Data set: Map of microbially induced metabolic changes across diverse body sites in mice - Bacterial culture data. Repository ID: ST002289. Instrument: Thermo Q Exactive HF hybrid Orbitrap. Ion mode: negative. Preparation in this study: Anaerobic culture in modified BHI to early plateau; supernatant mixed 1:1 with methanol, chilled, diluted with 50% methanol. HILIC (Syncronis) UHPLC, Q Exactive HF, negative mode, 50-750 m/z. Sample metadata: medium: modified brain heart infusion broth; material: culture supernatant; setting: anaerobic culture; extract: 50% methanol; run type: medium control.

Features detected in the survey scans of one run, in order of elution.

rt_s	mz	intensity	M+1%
318	278.069	3.5e4	-
318	189.931	2.0e4	-
318	334.116	1.8e4	-
318	89.009	1.4e4	-
318	445.207	1.4e4	-
318	383.192	2.2e4	-
319	256.058	4.0e4	-
320	113.988	2.9e4	-
320	220.081	1.3e4	-
320	346.139	1.0e5	18
320	102.956	7.1e4	-
320	390.165	3.7e4	-
320	226.035	3.0e4	-
320	266.087	3.0e4	-
320	283.077	2.3e4	-
320	356.145	1.7e4	-
320	263.102	1.6e4	-
320	258.055	1.5e4	-
321	441.233	1.1e5	20
321	218.066	8.9e4	7
321	398.090	5.3e4	-
321	84.990	5.2e4	-
321	162.838	4.9e4	-
321	404.181	4.9e4	23
321	332.099	4.6e4	-
321	254.066	4.4e4	-
321	180.899	2.8e4	-
321	305.097	2.0e4	-
321	164.057	1.6e4	-
321	374.129	1.5e4	-
322	249.807	1.2e5	-
322	90.933	8.3e4	-
322	194.923	7.2e4	-
322	356.254	5.3e4	17
322	258.914	3.4e4	-
322	159.867	1.7e4	-
322	228.032	1.4e4	-
322	157.011	1.2e5	-
322	166.053	5.3e4	-
322	625.300	5.1e4	29
322	104.953	2.2e4	-
323	148.918	7.8e4	-
323	277.154	5.7e4	16
323	438.165	5.5e4	25
323	469.228	4.3e4	-
323	182.873	2.6e4	-
323	92.929	2.4e4	-
323	136.894	1.8e4	-
323	115.020	1.3e4	-
324	157.013	2.6e4	-
324	217.082	2.2e4	-
324	144.943	2.2e4	-
324	273.108	1.1e5	11
324	188.932	3.3e4	-
324	260.915	2.3e4	-
324	250.059	1.5e4	-
325	196.072	6.1e4	-
325	207.050	5.4e4	-
325	415.164	2.3e4	-
325	301.139	2.3e4	-
325	260.087	1.5e4	-
325	372.155	1.2e4	-
326	226.800	9.4e4	-
326	494.176	5.9e4	26
326	291.097	4.3e4	-
326	178.814	4.1e4	-
326	414.161	3.6e4	-
326	463.179	3.0e4	26
326	328.113	2.2e4	-
326	282.069	2.0e4	-
326	485.180	1.4e4	-
326	417.173	1.3e4	-
326	111.008	1.3e4	-
326	460.043	1.2e4	-
326	155.082	1.2e5	9
326	514.192	1.2e5	30
326	235.048	1.2e5	9
326	200.068	6.6e4	-
326	382.100	6.4e4	23
326	298.996	6.3e4	-
326	226.799	5.5e4	-
326	345.092	4.6e4	-
326	171.040	4.0e4	-
326	401.129	3.4e4	-
326	335.046	3.4e4	-
326	595.271	3.2e4	31
326	269.038	3.0e4	-
326	498.218	2.4e4	-
326	197.807	2.3e4	-
326	293.993	2.2e4	-
326	350.090	1.8e4	-
326	536.174	1.8e4	-
326	334.116	1.5e4	-
326	599.219	1.4e4	-
326	617.252	1.3e4	-
326	455.070	1.3e4	-
326	289.040	1.2e4	-
327	421.132	8.7e4	-
327	201.820	8.3e4	-
327	484.177	7.2e4	16
327	300.996	6.5e4	12
327	345.001	6.0e4	8
327	283.032	5.2e4	-
327	257.030	5.0e4	-
327	221.053	3.8e4	-
327	326.983	3.8e4	-
327	306.069	2.8e4	-
327	161.056	2.7e4	-
327	203.817	2.6e4	-
327	118.050	2.5e4	-
327	311.085	2.3e4	-
327	361.909	1.9e4	-
327	560.234	1.7e4	-
327	259.027	1.6e4	-
327	273.001	1.5e4	-
327	381.113	1.4e4	-
327	305.113	1.3e4	-
327	339.999	1.2e4	-
328	180.812	5.4e4	-
328	359.912	2.0e4	-
328	195.810	1.9e4	-
328	629.265	1.8e4	-
328	199.804	1.2e4	-
328	268.752	9.6e4	-
328	330.111	7.5e4	15
328	180.813	5.4e4	-
328	272.748	3.9e4	-
328	225.087	3.2e4	-
328	182.810	2.0e4	-
328	443.249	2.0e4	-
328	344.145	1.9e4	-
329	224.762	1.2e5	-
329	274.055	9.3e4	11
329	258.981	8.2e4	-
329	260.979	7.9e4	-
329	220.766	5.6e4	-
329	311.157	3.2e4	-
329	226.760	2.1e4	-
329	443.140	1.9e4	-
329	140.985	1.9e4	-
329	206.788	1.2e4	-
330	356.127	1.0e5	16
330	305.080	7.9e4	-
330	203.819	7.7e4	-
330	328.150	4.8e4	15
330	204.790	2.4e4	-
331	309.069	1.1e5	13
331	265.043	4.1e4	-
331	391.207	2.2e4	-
331	505.165	1.8e4	-
331	387.010	1.5e4	-
331	192.944	1.4e4	-
331	160.841	8.1e4	-
331	162.838	8.0e4	-
331	87.023	6.7e4	-
331	199.021	5.1e4	-
331	190.949	3.2e4	-
331	369.176	2.7e4	-
331	290.102	2.0e4	-
331	171.029	1.6e4	-
331	188.916	1.4e4	-
331	385.012	1.3e4	-
331	325.043	1.2e4	-
332	234.938	1.1e5	-
332	287.123	8.3e4	13
332	341.063	4.4e4	-
332	287.087	2.7e4	-
332	188.933	2.2e4	-
332	390.102	1.9e4	-
332	271.129	1.8e4	-
332	368.082	1.6e4	-
332	222.043	1.6e4	-
332	190.914	1.5e4	-
332	353.059	1.2e4	-
333	393.102	1.2e5	16
333	139.984	5.6e4	-
333	185.844	2.3e4	-
333	260.022	1.7e4	-
333	449.107	1.2e4	-
333	343.060	1.2e4	-
333	270.145	2.6e4	-
333	164.835	2.0e4	-
333	232.959	1.9e4	-
333	385.150	1.6e4	-
334	285.081	5.6e4	14
334	423.233	5.1e4	18
334	311.157	3.9e4	-
334	328.186	3.5e4	-
334	388.171	2.6e4	-
334	311.048	2.2e4	-
334	366.090	1.9e4	-
334	353.168	6.7e4	-
334	331.186	6.7e4	16
334	174.040	6.0e4	-
334	278.944	5.7e4	-
334	320.074	4.8e4	13
334	196.072	4.3e4	-
334	503.212	3.0e4	26
334	279.147	2.6e4	-
334	526.232	2.5e4	34
334	386.155	2.3e4	-
334	373.113	2.1e4	-
334	566.280	1.7e4	-
334	374.210	1.6e4	-
334	349.196	1.6e4	-
334	387.105	1.5e4	-
334	87.226	1.4e4	-
334	153.017	1.4e4	-
334	334.116	1.3e4	-
334	252.056	1.2e4	-
334	228.943	1.2e4	-
335	316.958	6.0e4	12
335	250.059	3.1e4	-
335	482.111	2.7e4	-
335	430.254	2.4e4	-
335	188.933	2.3e4	-
335	238.032	2.1e4	-
335	194.996	1.8e4	-
335	427.254	1.6e4	-
335	86.792	1.5e4	-
335	230.959	1.4e4	-
335	443.191	1.2e4	-
336	264.993	8.0e4	8
336	318.959	7.1e4	12
336	83.025	4.1e4	-
336	183.847	3.7e4	-
336	194.006	2.0e4	-
336	299.098	1.3e4	-
336	266.920	1.2e4	-
336	236.934	4.4e4	-
336	390.124	2.5e4	-
336	441.233	2.4e4	-
336	384.946	2.2e4	-
336	215.016	2.2e4	-
336	375.139	1.6e4	-
336	190.887	1.4e4	-
336	329.134	1.4e4	-
336	322.977	1.4e4	-
337	386.946	1.7e4	-
337	204.050	1.7e4	-
337	277.952	1.2e4	-
338	307.003	7.0e4	-
338	392.142	4.7e4	22
338	308.995	1.7e4	-
338	59.013	1.3e4	-
338	138.859	1.3e4	-
338	259.092	4.2e4	-
338	87.025	3.0e4	-
338	162.066	2.9e4	-
338	82.946	2.9e4	-
338	306.998	2.5e4	-
338	87.015	2.5e4	-
338	130.929	2.0e4	-
338	84.943	1.7e4	-
338	275.951	1.5e4	-
338	453.197	1.4e4	-
339	342.165	1.1e5	19
339	146.964	4.2e4	-
339	87.002	3.1e4	-
339	372.139	2.8e4	-
339	146.959	2.5e4	-
339	227.077	2.4e4	-
339	315.093	2.1e4	-
339	110.035	1.7e4	-
339	144.066	1.6e4	-
339	609.286	1.5e4	-
340	227.936	8.4e4	-
340	190.017	6.5e4	-
340	291.097	5.4e4	-
340	155.999	3.5e4	-
340	344.936	2.0e4	-
340	112.040	1.7e4	-
340	289.085	1.5e4	-
340	394.121	1.4e4	-
340	272.953	1.4e4	-
340	433.112	1.3e4	-
340	160.024	1.2e4	-
340	456.208	3.5e4	24
340	227.048	3.4e4	-
340	453.208	2.3e4	-
340	87.015	2.1e4	-
340	159.867	1.8e4	-
341	425.202	5.8e4	23
341	188.056	3.8e4	-
341	404.169	2.8e4	-
341	216.050	2.8e4	-
341	368.192	2.1e4	-
341	414.197	1.8e4	-
342	376.150	3.9e4	23
342	263.102	3.1e4	-
342	87.015	1.9e4	-
342	217.047	4.8e4	-
342	425.239	3.2e4	-
342	87.003	3.1e4	-
343	173.056	4.2e4	-
343	257.113	3.3e4	-
343	219.044	1.8e4	-
343	273.144	1.5e4	-
343	295.923	1.3e4	-
344	328.150	1.1e5	-
344	332.124	9.1e4	18
344	440.101	4.4e4	16
344	171.986	3.9e4	-
344	227.076	2.9e4	-
344	87.015	1.7e4	-
344	327.092	1.3e4	-
344	275.069	1.2e4	-
344	254.964	1.2e4	-
344	207.912	1.8e4	-
344	186.987	1.2e4	-
345	127.001	1.0e5	-
345	266.087	7.6e4	13
345	342.935	3.0e4	-
345	302.925	1.4e4	-
345	374.990	1.4e4	-
345	101.980	1.2e4	-
346	87.023	1.1e5	-
346	112.051	2.6e4	-
346	204.050	1.9e4	-
346	305.097	2.7e4	-
346	322.071	1.9e4	-
347	256.058	1.6e4	-
348	86.993	8.9e4	-
348	427.218	4.3e4	17
348	373.090	2.3e4	-
348	355.126	2.1e4	-
348	362.134	1.9e4	-
348	344.057	1.7e4	-
348	375.085	1.3e4	-
348	152.057	1.2e4	-
348	249.134	7.0e4	16
348	265.131	6.8e4	-
348	317.170	6.4e4	16
348	311.139	5.2e4	18
348	411.233	4.9e4	18
348	329.079	4.2e4	-
348	230.152	3.7e4	-
348	515.236	3.4e4	-
348	287.113	3.3e4	-
348	261.108	3.3e4	-
348	331.079	2.8e4	-
348	481.298	2.6e4	-
348	514.260	2.5e4	-
348	407.139	2.4e4	-
348	273.108	2.4e4	-
348	336.153	2.3e4	-
348	267.128	2.2e4	-
348	254.012	2.0e4	-
348	185.165	1.8e4	-
348	450.244	1.7e4	-
348	417.095	1.6e4	-
348	337.150	1.6e4	-
348	313.116	1.6e4	-
348	269.149	1.5e4	-
348	365.129	1.4e4	-
348	335.181	1.3e4	-
348	371.089	1.3e4	-
348	517.231	1.2e4	-
348	374.210	1.2e4	-
349	355.027	1.7e4	-
349	468.244	1.4e4	-
350	369.176	3.5e4	20
350	425.239	7.3e4	21
350	438.111	3.8e4	-
350	359.084	3.4e4	-
350	401.095	2.5e4	-
350	426.234	1.3e4	-
351	217.082	5.2e4	-
351	376.150	3.5e4	-
351	136.861	2.9e4	-
351	158.045	1.6e4	-
351	378.163	1.2e4	-
352	374.207	4.6e4	-
352	189.051	4.2e4	-
352	227.077	2.5e4	-
352	316.096	2.2e4	-
352	364.126	2.1e4	-
352	146.045	2.1e4	-
352	404.144	2.1e4	-
352	218.028	1.9e4	-
352	392.142	1.8e4	-
352	480.158	1.3e4	-
352	438.147	3.1e4	-
352	396.137	2.0e4	-
352	376.222	1.9e4	-
352	187.071	1.6e4	-
353	257.113	1.0e5	12
353	261.126	8.7e4	12
353	350.132	1.6e4	-
354	329.109	3.5e4	-
354	316.165	3.2e4	-
354	360.122	1.8e4	-
354	230.942	1.7e4	-
355	212.880	4.5e4	-
355	229.118	4.4e4	-
355	264.919	3.0e4	-
355	189.931	2.9e4	-
355	214.877	2.7e4	-
355	403.160	1.9e4	-
355	287.926	1.7e4	-
